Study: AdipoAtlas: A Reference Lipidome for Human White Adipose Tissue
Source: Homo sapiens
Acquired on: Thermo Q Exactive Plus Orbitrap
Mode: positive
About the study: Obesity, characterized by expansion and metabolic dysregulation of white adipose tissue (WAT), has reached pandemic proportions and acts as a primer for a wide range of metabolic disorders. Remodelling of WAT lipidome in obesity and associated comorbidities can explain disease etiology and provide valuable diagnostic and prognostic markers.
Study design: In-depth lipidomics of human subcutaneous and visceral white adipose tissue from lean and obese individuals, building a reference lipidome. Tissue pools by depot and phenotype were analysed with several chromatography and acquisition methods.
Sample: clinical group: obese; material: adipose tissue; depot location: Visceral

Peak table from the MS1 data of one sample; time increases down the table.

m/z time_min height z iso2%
862.624 16.14 3.5e6 1 13
722.548 16.14 2.0e6 - -
832.584 16.15 5.7e6 1 -
884.606 16.15 4.1e6 1 14
828.551 16.15 2.5e6 - -
703.607 16.15 1.6e6 - -
859.603 16.15 6.6e5 - -
102.092 16.15 3.0e6 - -
125.000 16.15 1.9e6 - -
371.358 16.15 6.0e5 - -
723.885 16.15 5.1e5 3 -
723.049 16.16 1.8e6 1 -
703.616 16.17 8.2e5 1 -
757.042 16.18 6.0e5 - -
726.057 16.19 3.7e6 1 -
371.264 16.19 1.7e6 2 -
703.549 16.19 1.4e6 1 -
707.586 16.19 1.0e6 - -
214.095 16.19 9.9e5 - -
703.524 16.19 5.4e5 - -
829.554 16.20 1.4e6 - -
766.564 16.20 8.3e5 - -
1428.625 16.20 5.4e5 2 -
125.000 16.21 2.4e6 - -
723.551 16.21 1.2e6 1 -
446.371 16.21 6.6e5 - -
776.580 16.21 5.0e5 1 -
1077.341 16.21 1.5e6 2 -
1428.124 16.21 1.5e6 1 38
704.545 16.21 1.2e6 - -
175.891 16.21 1.2e6 - -
858.600 16.21 9.3e5 - -
834.590 16.21 9.3e5 - -
141.000 16.22 4.0e6 - -
636.496 16.22 5.1e5 1 -
104.107 16.23 5.2e5 - -
103.956 16.26 1.1e6 - -
100.076 16.27 5.7e6 - -
146.980 16.27 3.4e6 - -
741.530 16.28 2.5e6 1 -
